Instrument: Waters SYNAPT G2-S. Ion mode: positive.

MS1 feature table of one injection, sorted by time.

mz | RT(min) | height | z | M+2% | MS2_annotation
490.632 | 8.53 | 3.6e4 | 3 | - |
568.681 | 8.53 | 3.5e4 | 3 | - |
475.957 | 8.53 | 3.3e4 | 3 | - |
583.356 | 8.53 | 2.8e4 | 3 | - |
699.963 | 8.53 | 2.5e4 | - | - |
819.514 | 8.53 | 2.1e4 | - | - |
710.431 | 8.53 | 2.0e4 | - | - |
596.386 | 8.53 | 2.0e4 | - | - |
721.975 | 8.53 | 1.9e4 | 2 | - |
841.527 | 8.53 | 1.7e4 | - | - |
691.449 | 8.53 | 1.6e4 | - | - |
632.054 | 8.53 | 1.5e4 | 3 | - |
646.729 | 8.53 | 1.1e4 | 3 | - |
567.027 | 8.53 | 9.0e3 | - | - |
594.352 | 8.53 | 5.7e3 | - | - |
829.509 | 8.53 | 4.2e3 | - | - |
281.183 | 8.53 | 3.8e3 | - | - |
763.497 | 8.53 | 3.0e3 | - | - |
520.337 | 8.62 | 4.3e6 | - | - | LPC 18:2, C26H50NO7P [M+H]+
544.336 | 8.62 | 2.6e5 | - | - | LPC 20:4, C28H50NO7P [M+H]+
658.414 | 8.62 | 9.4e4 | 2 | - |
680.427 | 8.62 | 7.4e4 | 2 | - |
563.355 | 8.62 | 7.4e4 | - | - |
775.487 | 8.62 | 5.0e4 | 2 | - |
797.499 | 8.62 | 3.4e4 | 2 | - |
655.936 | 8.62 | 3.1e4 | - | - |
539.329 | 8.62 | 2.4e4 | 3 | - |
677.949 | 8.62 | 2.3e4 | - | - |
647.424 | 8.62 | 1.8e4 | - | - |
617.378 | 8.62 | 1.6e4 | 3 | - |
667.400 | 8.62 | 1.0e4 | - | - |
784.482 | 8.62 | 5.9e3 | 1 | - |
615.726 | 8.62 | 5.8e3 | - | - |
145.122 | 8.62 | 5.7e3 | - | - |
843.524 | 8.62 | 5.1e3 | - | - |
695.761 | 8.62 | 4.8e3 | - | - |
660.421 | 8.62 | 3.7e3 | - | - |
636.401 | 8.68 | 1.2e5 | 2 | - |
614.388 | 8.68 | 1.2e5 | 2 | - |
731.461 | 8.68 | 7.1e4 | 2 | - |
541.342 | 8.68 | 7.0e4 | 1 | - |
753.474 | 8.68 | 5.5e4 | 2 | - |
509.979 | 8.68 | 4.4e4 | 3 | - |
573.352 | 8.68 | 4.1e4 | 3 | - |
588.026 | 8.68 | 3.5e4 | 3 | - |
524.654 | 8.68 | 3.1e4 | - | - |
611.910 | 8.68 | 2.8e4 | - | - |
666.407 | 8.68 | 2.4e4 | - | - |
728.982 | 8.68 | 2.3e4 | - | - |
602.702 | 8.68 | 2.0e4 | 3 | - |
750.996 | 8.68 | 1.7e4 | - | - |
848.534 | 8.68 | 1.7e4 | 2 | - |
651.735 | 8.68 | 1.4e4 | 3 | - |
586.710 | 8.68 | 9.5e3 | - | - |
666.074 | 8.68 | 8.2e3 | - | - |
664.421 | 8.68 | 8.1e3 | - | - |
671.407 | 8.68 | 6.2e3 | - | - |
666.740 | 8.68 | 6.2e3 | - | - |
680.752 | 8.68 | 5.9e3 | 3 | - |
259.169 | 8.68 | 4.8e3 | - | - |
203.164 | 8.68 | 4.6e3 | - | - |
237.157 | 8.68 | 3.4e3 | - | - |
592.375 | 8.74 | 1.2e5 | 1 | - |
687.435 | 8.74 | 9.1e4 | 2 | - |
709.448 | 8.74 | 8.8e4 | 2 | - |
544.001 | 8.74 | 4.3e4 | - | - |
558.676 | 8.74 | 4.3e4 | - | - |
804.508 | 8.74 | 3.3e4 | 2 | - |
826.520 | 8.74 | 2.4e4 | 2 | - |
707.469 | 8.74 | 2.3e4 | - | - |
622.049 | 8.74 | 2.2e4 | - | - |
559.346 | 8.74 | 1.9e4 | - | - |
636.725 | 8.74 | 1.7e4 | 3 | - |
581.382 | 8.74 | 1.5e4 | - | - |
622.718 | 8.74 | 1.3e4 | - | - |
620.396 | 8.74 | 1.1e4 | - | - |
601.365 | 8.74 | 9.4e3 | - | - |
159.138 | 8.74 | 8.0e3 | - | - |
700.433 | 8.74 | 7.8e3 | - | - |
813.506 | 8.74 | 7.7e3 | - | - |
635.072 | 8.74 | 6.7e3 | - | - |
685.756 | 8.74 | 6.3e3 | - | - |
755.474 | 8.74 | 6.3e3 | - | - |
708.459 | 8.74 | 5.7e3 | - | - |
729.450 | 8.74 | 4.6e3 | - | - |
609.377 | 8.74 | 4.2e3 | - | - |
628.382 | 8.74 | 3.1e3 | - | - |
665.422 | 8.83 | 1.1e5 | 2 | - |
548.350 | 8.83 | 8.0e4 | - | - |
570.362 | 8.83 | 7.9e4 | - | - |
760.482 | 8.83 | 5.1e4 | 2 | - |
782.495 | 8.83 | 4.0e4 | 2 | - |
529.326 | 8.83 | 4.0e4 | - | - |
592.698 | 8.83 | 3.2e4 | 3 | - |
578.024 | 8.83 | 2.6e4 | 3 | - |
607.709 | 8.83 | 2.1e4 | 3 | - |
695.422 | 8.83 | 2.0e4 | - | - |
673.911 | 8.83 | 1.5e4 | 1 | - |
780.015 | 8.83 | 1.3e4 | - | - |
656.071 | 8.83 | 1.3e4 | 3 | - |
591.381 | 8.83 | 1.1e4 | - | - |
670.747 | 8.83 | 1.0e4 | 3 | - |
667.423 | 8.83 | 5.0e3 | - | - |
647.386 | 8.83 | 3.5e3 | - | - |
124.964 | 8.83 | 3.4e3 | - | - |
288.191 | 8.83 | 3.2e3 | - | - |
249.169 | 8.83 | 3.1e3 | - | - |
496.337 | 8.89 | 5.0e6 | - | - | LPC 16:0, C24H50NO7P [M+H]+
518.319 | 8.89 | 7.0e5 | 1 | - | C24H50NNaO7P+
643.409 | 8.89 | 8.3e4 | 1 | - |
184.073 | 8.89 | 6.2e4 | - | - |
738.469 | 8.89 | 5.3e4 | 2 | - |
104.107 | 8.89 | 4.8e4 | - | - |
833.529 | 8.89 | 2.4e4 | - | - |
736.491 | 8.89 | 1.7e4 | - | - |
727.478 | 8.89 | 1.3e4 | - | - |
746.458 | 8.89 | 1.2e4 | - | - |
641.396 | 8.89 | 1.1e4 | 3 | - |
599.383 | 8.97 | 8.4e4 | 1 | - |
694.442 | 8.97 | 7.6e4 | 2 | - |
621.396 | 8.97 | 6.1e4 | - | - |
716.456 | 8.97 | 5.3e4 | 1 | - |
789.502 | 8.97 | 3.2e4 | 2 | - |
534.332 | 8.97 | 3.2e4 | - | - |
548.673 | 8.97 | 3.0e4 | 3 | - |
691.964 | 8.97 | 2.5e4 | - | - |
811.515 | 8.97 | 2.3e4 | - | - |
563.347 | 8.97 | 2.1e4 | 3 | - |
612.046 | 8.97 | 2.1e4 | 3 | - |
626.722 | 8.97 | 1.5e4 | - | - |
629.383 | 8.97 | 1.4e4 | 1 | - |
724.945 | 8.97 | 1.0e4 | - | - |
607.872 | 8.97 | 9.6e3 | - | - |
669.418 | 8.97 | 7.9e3 | - | - |
595.717 | 8.97 | 7.3e3 | - | - |
690.095 | 8.97 | 6.8e3 | - | - |
522.352 | 9.03 | 2.1e6 | - | - | LPC 18:1, C26H52NO7P [M+H]+
544.334 | 9.03 | 3.1e5 | - | - |
672.430 | 9.03 | 7.0e4 | - | - |
767.488 | 9.03 | 3.9e4 | 2 | - |
597.372 | 9.03 | 2.2e4 | - | - |
661.439 | 9.03 | 1.5e4 | - | - |
680.918 | 9.03 | 1.2e4 | - | - |
646.069 | 9.03 | 1.0e4 | 3 | - |
660.745 | 9.03 | 7.6e3 | 3 | - |
659.425 | 9.03 | 5.0e3 | - | - |
103.075 | 9.03 | 3.6e3 | - | - |
628.404 | 9.12 | 6.2e4 | - | - |
650.416 | 9.12 | 5.2e4 | - | - |
723.463 | 9.12 | 4.9e4 | 2 | - |
745.476 | 9.12 | 3.5e4 | 1 | - |
616.718 | 9.12 | 1.5e4 | - | - |
631.390 | 9.12 | 1.4e4 | - | - |
753.465 | 9.12 | 1.4e4 | - | - |
658.906 | 9.12 | 9.7e3 | - | - |
680.092 | 9.12 | 7.5e3 | - | - |
695.102 | 9.12 | 7.1e3 | - | - |
725.436 | 9.12 | 4.1e3 | - | - |
813.517 | 9.12 | 3.8e3 | - | - |
622.131 | 9.12 | 3.0e3 | - | - |
701.451 | 9.18 | 5.0e4 | 1 | - |
815.509 | 9.18 | 4.3e4 | - | - |
606.391 | 9.18 | 4.2e4 | - | - |
771.482 | 9.18 | 3.1e4 | - | - |
818.519 | 9.18 | 1.8e4 | - | - |
602.378 | 9.18 | 1.7e4 | - | - |
699.473 | 9.18 | 1.4e4 | - | - |
614.379 | 9.18 | 1.0e4 | - | - |
665.747 | 9.18 | 9.0e3 | - | - |
635.399 | 9.18 | 6.8e3 | - | - |
751.475 | 9.18 | 5.9e3 | - | - |
678.441 | 9.18 | 5.7e3 | - | - |
758.474 | 9.18 | 5.2e3 | - | - |
727.457 | 9.24 | 7.9e4 | 1 | 20 |
684.433 | 9.24 | 6.6e4 | 1 | - |
752.483 | 9.24 | 2.4e4 | - | - |
596.381 | 9.24 | 2.4e4 | - | - |
774.497 | 9.24 | 2.2e4 | - | - |
587.367 | 9.24 | 1.3e4 | - | - |
636.065 | 9.24 | 9.6e3 | - | - |
650.740 | 9.24 | 9.5e3 | 3 | - |
730.470 | 9.33 | 2.8e4 | - | - |
825.527 | 9.33 | 1.5e4 | - | - |
670.419 | 9.33 | 1.1e4 | - | - |
665.910 | 9.33 | 9.2e3 | - | - |
806.565 | 9.33 | 9.1e3 | - | - |
205.143 | 9.33 | 4.1e3 | - | - |
708.453 | 9.39 | 2.6e4 | - | - |
621.386 | 9.39 | 1.3e4 | - | - |
763.479 | 9.39 | 1.0e4 | - | - |
655.412 | 9.39 | 9.5e3 | - | - |
133.086 | 9.39 | 8.6e3 | - | - |
632.394 | 9.39 | 7.4e3 | - | - |
690.421 | 9.39 | 7.3e3 | - | - |
643.898 | 9.39 | 6.9e3 | - | - |
732.449 | 9.39 | 6.3e3 | - | - |
756.476 | 9.39 | 5.9e3 | - | - |
147.101 | 9.39 | 5.7e3 | - | - |
191.127 | 9.39 | 5.7e3 | - | - |
177.112 | 9.39 | 5.2e3 | - | - |
